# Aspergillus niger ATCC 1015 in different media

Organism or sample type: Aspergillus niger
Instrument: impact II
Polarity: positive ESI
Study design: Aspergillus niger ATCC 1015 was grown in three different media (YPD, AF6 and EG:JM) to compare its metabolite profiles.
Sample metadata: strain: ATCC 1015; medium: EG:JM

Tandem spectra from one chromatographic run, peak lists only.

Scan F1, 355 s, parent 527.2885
364.2243 2
312.1400 9
311.1376 38
284.1452 19
283.1423 100
269.1851 3
248.1436 3
247.1417 13
229.1514 4
220.1486 4
219.1457 22
218.1547 3
217.1511 16
172.1288 8
171.1443 3
137.0737 2
136.0707 14
120.0762 5

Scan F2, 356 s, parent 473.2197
469.2662 5
313.1318 4
271.2009 4
269.1833 7
259.1996 4
230.0968 15
229.0936 100
207.1094 5
201.1193 19
188.1605 4
187.1393 5
183.0878 11
173.1246 25
172.1285 76
170.0554 5
168.0762 6
158.0910 6
156.0749 7

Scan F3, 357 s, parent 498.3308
285.2150 3
271.1942 3
270.1871 14
269.1839 100
228.1307 3
215.1183 3
214.1142 12
200.1364 2
199.1759 9
186.1195 11
173.1316 8
172.1287 65
169.0915 2

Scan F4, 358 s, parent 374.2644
267.9368 6
249.9261 14
244.9206 14
244.1289 4
236.9043 20
227.9073 5
226.9087 18
215.1148 11
209.8995 5
208.8978 26
200.1604 7
199.1758 8
188.1601 36
187.1027 5
173.1240 11
172.1281 4
160.1120 7
159.1078 100

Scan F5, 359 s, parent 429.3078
413.2288 41
383.2185 22
317.1843 22
257.1254 21
249.1208 28
239.1388 24
234.1431 23
226.1232 35
225.1193 100
215.0778 26
186.1056 23
182.0752 20
181.0918 23
172.1286 77
171.1080 46
169.0707 22
144.1149 20
143.1127 80

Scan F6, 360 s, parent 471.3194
469.2638 5
356.1716 4
327.1442 4
320.8667 2
285.2168 6
272.1705 3
271.1970 3
269.1847 5
244.1301 3
240.1297 3
229.0925 7
222.1432 3
199.1394 5
187.1037 24
173.1309 13
172.1286 100
171.1443 11
159.1078 16

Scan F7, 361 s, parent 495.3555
271.1906 2
270.1870 15
269.1839 100
227.1724 4
199.1771 5
173.1318 4
172.1286 43

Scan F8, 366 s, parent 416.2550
386.2552 10
319.2028 5
317.1060 4
275.1076 4
272.0890 4
254.0794 4
222.1425 21
221.1258 4
218.1321 5
217.1308 31
215.1248 5
201.1193 28
188.1595 13
183.1075 26
173.1320 7
172.1287 100
171.1111 5
120.0748 6

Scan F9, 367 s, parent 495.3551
461.2649 2
413.2440 7
271.1898 2
270.1868 16
269.1841 100
230.1353 4
227.1729 3
222.1447 4
199.1767 7
173.1321 6
172.1288 50
171.1452 4
154.1170 3

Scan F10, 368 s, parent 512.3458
341.2177 7
324.1898 3
323.2089 2
285.2159 8
282.1787 4
269.1843 6
229.1340 8
228.1311 84
211.1047 3
201.1384 11
200.1354 100
183.1085 6
173.1323 6
172.1288 50
155.1125 3

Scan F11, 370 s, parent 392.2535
351.1596 21
335.1356 20
334.1357 30
311.1645 20
299.2290 23
296.0992 19
295.2732 20
263.0791 23
236.1251 22
222.1435 52
200.1591 39
189.1653 39
188.1608 22
174.1450 20
173.1241 79
171.1091 21
149.0181 100
120.0752 57

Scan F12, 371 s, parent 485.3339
286.2173 2
285.2152 12
244.1301 7
213.1562 5
202.1219 2
201.1195 27
197.1239 4
185.1605 4
174.1269 3
173.1245 36
172.1284 100
171.1451 2
169.1287 2
116.0655 2

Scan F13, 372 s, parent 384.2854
382.2529 10
381.2488 35
325.1899 5
308.1986 6
287.2310 5
279.1793 20
212.1603 6
197.1250 6
190.0822 12
188.1600 34
185.1599 5
183.1439 4
173.1238 20
170.1326 5
169.1290 69
167.0965 11
166.0927 100
138.0973 5

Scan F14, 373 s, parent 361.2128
315.2053 14
306.2755 19
265.1584 23
264.1576 82
215.1235 21
213.1346 24
194.1118 23
188.1607 36
188.0651 9
182.1128 12
167.0637 8
163.0900 14
162.0862 100
155.1002 11
147.1129 10
144.0764 12
143.1124 64
112.0705 57

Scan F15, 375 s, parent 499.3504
310.2122 6
299.0836 2
285.2147 7
282.2169 2
215.1353 16
198.1272 4
197.1244 27
187.1404 12
173.1319 9
172.1286 100
171.1449 6
157.1291 3
154.1177 3
140.1013 3

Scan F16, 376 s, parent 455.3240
285.2154 10
200.1237 2
173.1320 15
172.1287 100
171.1078 14
156.0724 2
143.1123 13

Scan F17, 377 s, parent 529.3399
447.2296 4
270.1875 18
269.1841 100
261.1574 5
243.1310 3
233.1614 10
215.1359 2
173.1315 4
172.1285 49
171.1447 4
154.1181 4

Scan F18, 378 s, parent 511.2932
387.1686 5
364.2238 4
296.1453 14
295.1422 51
285.2153 4
268.1508 21
267.1472 100
247.1408 19
219.1450 26
217.1511 25
215.9749 7
201.1188 8
192.9572 9
173.1315 4
172.1286 23
171.1440 9
154.1171 6
120.0757 17

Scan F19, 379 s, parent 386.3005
284.2574 26
244.1513 100
222.1105 15
218.1344 29
216.1210 17
212.1615 36
188.1594 64
174.1447 13
173.1300 16
172.1284 85
171.1446 56
165.0500 16
163.1073 15
159.1120 13
155.1010 20
154.9978 13
149.0180 26
147.1124 14

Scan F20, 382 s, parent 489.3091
416.2237 2
398.2292 6
363.1677 2
285.2177 4
279.0910 3
253.1515 6
250.1103 3
238.1042 2
222.1449 2
215.1228 2
206.0942 2
205.0940 13
177.0982 5
173.1318 17
172.1284 100
171.1436 2
152.0511 2

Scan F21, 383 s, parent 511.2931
387.1650 7
325.2480 14
323.2310 15
319.1996 7
313.1526 13
305.2196 7
302.0583 10
267.1459 10
219.1458 8
217.1328 18
215.9737 8
213.1191 15
202.9532 8
199.1402 9
172.1288 35
171.1446 100
165.0868 11
154.1176 42

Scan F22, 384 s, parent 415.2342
415.2348 100
359.1703 30
313.1646 45
295.1545 23
285.0675 31
255.1139 26
234.1443 48
217.1313 23
201.1195 44
192.0659 23
191.0673 25
188.0657 30
181.0567 30
172.1092 35
169.1286 55
169.0121 45
166.0916 41
155.1046 24

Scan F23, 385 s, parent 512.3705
387.1649 7
341.2425 12
325.2471 27
324.2334 5
324.2151 5
323.2315 20
308.2201 9
307.2366 5
305.2198 7
215.9739 6
192.9572 4
185.1603 4
172.1469 10
172.1281 9
171.1448 100
170.1135 5
155.1218 5
154.1173 53

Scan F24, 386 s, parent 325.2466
293.2083 53
279.0923 56
267.1693 48
266.1341 36
264.0970 38
249.1576 67
238.1420 39
225.8419 37
225.1201 36
209.1250 35
208.9401 45
201.1238 39
159.1116 55
154.1172 100
152.1033 39
139.1062 36
133.0956 61
128.1003 60

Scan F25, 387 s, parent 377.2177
377.2156 19
375.2485 12
375.1922 6
364.2221 100
363.3106 10
336.2272 96
327.1797 7
304.1740 6
303.1673 12
294.2403 9
292.2263 11
277.2121 7
275.1733 14
267.2657 6
237.9515 7
222.1079 6
212.1609 8
195.1213 9

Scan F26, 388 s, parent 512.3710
387.1635 5
342.2439 3
341.2422 10
326.2500 3
325.2480 19
324.2339 4
323.2319 19
308.2224 4
307.2374 3
306.2039 3
305.2210 8
215.9742 3
172.1479 7
172.1288 4
171.1445 100
170.1128 4
155.1209 5
154.1178 47

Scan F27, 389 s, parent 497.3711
382.2720 12
285.2157 21
269.1823 7
229.0944 6
227.1724 11
214.1579 8
213.1560 74
211.1410 12
199.1768 15
194.1129 6
188.1587 7
185.1611 36
183.1443 8
173.1321 17
172.1286 100
171.1445 12
156.0748 6
154.1177 15

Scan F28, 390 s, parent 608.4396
409.1033 2
384.1931 3
383.1950 4
382.2713 3
324.2245 3
322.2483 2
270.1873 15
269.1839 100
227.1717 18
211.1405 7
199.1761 8
194.1114 3
185.0868 2
183.1453 2
173.1308 3
172.1286 15

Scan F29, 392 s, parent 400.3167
250.1049 6
227.1701 7
211.1398 8
210.1048 5
199.1754 13
194.1105 7
189.1646 14
188.1604 100
188.0659 6
186.1641 8
185.1605 83
185.1217 11
172.1269 13
170.1134 13
166.1157 6
156.0946 6
156.0743 6
155.1004 6

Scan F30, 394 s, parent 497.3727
413.1867 6
325.2473 11
285.2162 13
270.1868 5
269.1835 19
239.1358 9
214.1599 6
213.1572 28
212.1253 5
199.1773 10
197.1222 7
194.1124 5
186.1646 9
185.1603 17
172.1286 100
171.1446 10
166.9149 5
154.1187 10

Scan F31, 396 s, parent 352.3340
349.1450 29
339.1540 25
227.1964 60
226.0497 33
218.1506 24
208.1312 26
207.9230 33
189.9571 99
181.0709 36
175.0698 24
171.9472 24
170.0551 25
169.0741 40
169.0132 30
154.1175 100
143.1191 28
134.0547 31
123.0753 32

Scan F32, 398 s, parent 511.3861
457.2429 4
388.1676 5
387.1642 6
286.2177 3
285.2155 12
228.1740 7
227.1717 64
216.9738 3
215.9735 7
202.9539 3
200.1801 7
199.1762 61
194.1109 5
174.9455 3
173.1314 9
172.1288 100
171.1449 11
154.1180 6

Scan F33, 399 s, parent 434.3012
279.0532 13
277.0515 20
275.1764 17
267.0577 13
262.0272 28
254.0944 13
241.1893 12
240.0767 14
233.1719 22
222.1446 100
213.1075 15
212.0455 14
188.0087 12
185.1610 30
162.0865 96
141.9541 14
137.1013 12
120.0772 73

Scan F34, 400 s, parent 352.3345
271.1750 70
269.0684 70
227.1966 58
226.0462 69
217.9642 59
211.1390 66
207.9675 85
205.0493 58
204.0627 59
195.1127 67
189.9581 69
189.8615 74
180.8650 63
169.0120 67
168.0759 76
160.0712 100
141.1032 61
131.0796 68

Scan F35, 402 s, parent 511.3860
286.2194 2
285.2152 17
228.1749 6
227.1721 68
215.9747 5
200.1796 8
199.1765 68
173.1315 9
172.1286 100
171.1456 3

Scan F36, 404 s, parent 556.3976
387.1643 12
369.2725 26
352.2524 7
351.2633 43
341.2406 21
334.2347 8
333.2524 23
325.2473 7
323.2318 31
291.0599 6
253.1552 5
199.1770 15
182.1503 6
173.1495 6
172.1494 6
172.1287 10
171.1444 100
154.1182 50

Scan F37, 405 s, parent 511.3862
387.1649 5
359.0714 5
340.2822 5
323.2295 7
308.2225 5
285.2144 28
240.0788 5
228.1757 8
227.1714 62
215.9733 14
202.9529 9
200.1815 8
199.1765 53
174.9465 8
173.1313 5
172.1286 100
171.1456 15
154.1178 11

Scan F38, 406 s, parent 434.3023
267.0845 9
266.2111 8
231.1442 9
230.0434 10
222.1457 15
220.1479 13
219.1457 100
210.0788 9
194.1103 10
189.1599 8
188.1607 99
184.0130 14
170.0000 14
154.9778 10
141.9522 9
121.0777 19
120.0761 51
113.9588 8

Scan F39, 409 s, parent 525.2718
341.2414 8
328.1335 14
327.1327 39
323.2312 8
300.1407 17
299.1370 97
264.1396 15
263.1370 100
236.1441 27
235.1401 98
199.1399 14
190.1174 11
182.1504 9
171.1438 49
154.1168 8
154.0449 11
136.0705 41
136.0336 12

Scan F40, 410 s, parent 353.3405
350.2305 45
339.2337 24
330.3249 21
329.3220 100
312.3140 28
311.3112 100
309.2958 32
281.2628 20
275.1982 21
254.1353 70
241.2317 30
236.1244 40
224.1248 38
213.1998 24
208.1298 39
194.1110 27
155.1014 21
127.0878 29

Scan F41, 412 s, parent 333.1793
278.2472 11
254.8658 16
231.1085 28
222.1454 11
216.8957 10
212.8646 11
189.8599 11
187.0906 20
186.0870 64
179.1391 12
168.8934 13
166.0825 16
163.1419 13
155.1013 24
135.1111 23
133.0954 11
121.0973 19
120.0758 100

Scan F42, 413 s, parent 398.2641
306.1139 22
295.2720 31
290.1277 23
240.1172 36
240.0690 24
227.0582 21
225.0413 20
225.0188 20
196.0920 22
195.0291 24
184.1643 20
184.0932 47
182.1125 31
172.1285 100
166.0795 28
155.9813 21
154.1193 21
149.0932 20

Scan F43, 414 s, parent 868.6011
681.4788 18
663.9946 23
627.0449 18
580.9404 17
542.1808 18
532.9728 18
528.3614 22
522.3938 26
509.3746 19
496.3585 17
495.3620 72
494.3593 96
477.0810 17
414.1076 17
407.0939 24
341.2441 100
194.1122 30
180.0973 20

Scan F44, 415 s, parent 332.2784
261.2185 32
243.2067 20
233.2218 24
219.2077 18
187.1444 20
177.1587 20
173.1289 21
169.1183 57
167.1392 21
166.8960 21
161.1266 25
155.1017 100
151.1065 18
149.1274 37
145.0959 36
139.1078 19
135.1123 52
121.0977 22

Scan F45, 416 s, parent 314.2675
268.0764 33
239.0783 29
220.1773 15
219.1710 27
216.0996 26
211.0838 30
210.0759 12
197.0670 24
195.0874 37
194.0713 12
193.0723 100
181.0277 12
163.8338 12
156.8849 17
155.1015 31
149.1270 13
135.1108 17
109.0943 16

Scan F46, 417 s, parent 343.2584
306.2772 73
291.1967 29
240.2285 100
224.1243 35
222.1100 33
217.9531 55
210.1810 69
194.9360 63
187.1440 56
176.9236 60
172.8562 37
172.1283 37
163.1072 45
155.1019 34
154.1189 53
149.1272 29
139.1074 29
135.1121 34

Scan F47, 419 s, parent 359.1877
340.2367 14
339.2341 38
321.2253 13
292.2251 10
277.2126 13
275.2001 12
254.1353 8
224.1680 24
223.1660 100
206.1577 8
205.1546 48
187.1437 9
177.1584 8
172.1289 15
170.1131 12
167.1022 8
155.1016 15
149.1269 8

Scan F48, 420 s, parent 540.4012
369.2742 25
353.2804 28
351.2630 45
337.2531 7
336.2522 18
333.2518 13
325.2457 16
323.2316 9
286.0859 8
200.1795 12
199.1763 98
199.1387 17
194.1092 9
182.1497 100
172.1293 8
171.1445 78
154.1182 26
152.1027 9

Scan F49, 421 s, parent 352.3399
350.2263 58
295.2722 68
278.2445 74
237.1442 53
224.1968 66
216.0424 55
210.1102 65
204.0625 60
197.8890 59
194.1106 100
191.1124 66
190.1189 53
178.1192 65
175.1052 56
164.8694 61
164.1018 64
147.1140 55
142.1172 78

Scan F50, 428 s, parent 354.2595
354.2614 82
339.2339 49
321.2231 44
295.2745 52
285.0531 25
275.2007 36
272.1152 25
242.9132 42
240.9159 31
238.9156 100
224.1967 28
211.1400 28
209.9193 25
194.1128 49
178.1168 35
172.1275 27
155.1006 41
121.0962 34

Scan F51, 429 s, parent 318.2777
221.1773 3
220.1742 18
219.1707 100
204.1424 3
203.1391 14

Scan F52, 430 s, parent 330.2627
277.2137 66
251.2330 43
209.8269 44
174.0858 51
172.8584 47
169.1200 64
168.8630 43
166.8957 100
161.1262 86
158.1123 47
155.1020 89
154.9967 39
154.1171 51
137.0900 44
135.0753 42
125.0909 44
121.0957 72
107.0806 38

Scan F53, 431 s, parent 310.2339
308.2202 32
295.2260 24
294.2408 25
294.2139 20
293.2089 100
292.0630 28
291.1939 21
279.2286 44
278.2173 18
277.2144 52
276.2013 23
275.1984 50
264.0663 60
261.2175 27
259.2024 20
247.2035 19
245.0812 27
235.9983 19

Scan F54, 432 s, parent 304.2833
279.0869 63
253.1579 41
237.0647 40
207.1343 38
204.9353 55
200.8637 82
196.0371 51
190.8687 40
170.1133 39
164.8674 60
162.0868 96
149.0914 62
148.9297 100
146.0532 39
141.9896 43
132.9342 65
130.9191 71
127.0445 42

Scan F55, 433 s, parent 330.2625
251.2354 90
243.2093 50
227.1965 50
219.2056 53
181.1535 80
179.1389 57
173.1270 56
169.1165 100
166.8964 67
163.1078 51
161.1288 62
155.1024 98
149.0917 48
147.1118 82
145.0958 81
141.0861 55
137.0920 51
125.0893 60

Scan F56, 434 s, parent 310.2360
268.0545 45
266.0618 63
247.2022 67
209.8674 70
208.0004 55
187.1428 41
185.1280 50
179.1392 100
168.8626 44
165.1214 58
164.8673 69
163.1081 50
161.0922 40
159.1125 44
145.0968 47
133.0955 47
132.0382 41
125.0902 56

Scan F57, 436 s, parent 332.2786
261.2188 15
251.2344 18
243.2080 10
228.2022 16
227.1965 100
219.2066 12
198.0691 9
173.1278 13
163.1065 15
155.1001 10
149.1268 16
149.0908 11
145.0961 9
141.0859 10
135.1116 10
132.0972 13
121.0957 8
119.0801 8

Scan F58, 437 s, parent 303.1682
256.2630 24
242.2434 28
210.0774 24
204.9317 68
197.0440 20
194.9370 100
190.9158 21
189.8635 36
176.9269 36
175.9990 21
173.8663 24
172.8568 25
162.0872 58
158.9257 23
144.0751 32
134.0924 38
132.9350 46
130.9202 30

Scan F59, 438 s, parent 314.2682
271.2016 6
219.1706 100
209.1123 7
203.1399 13
195.1330 6
185.8886 6
173.1283 6
172.1286 8
170.0562 9
169.0144 7
163.0712 5
161.1273 8
156.1030 5
155.1020 11
149.1264 6
145.0967 8
135.1113 8
121.0959 9

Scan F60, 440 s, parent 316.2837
298.2751 8
268.2615 7
255.2286 8
251.2301 6
220.1727 25
219.1705 100
215.1731 6
208.8351 7
203.1375 25
183.1697 8
175.1433 8
167.0530 7
156.1051 6
155.1024 12
153.0857 12
147.1109 12
125.0903 14
119.0819 7
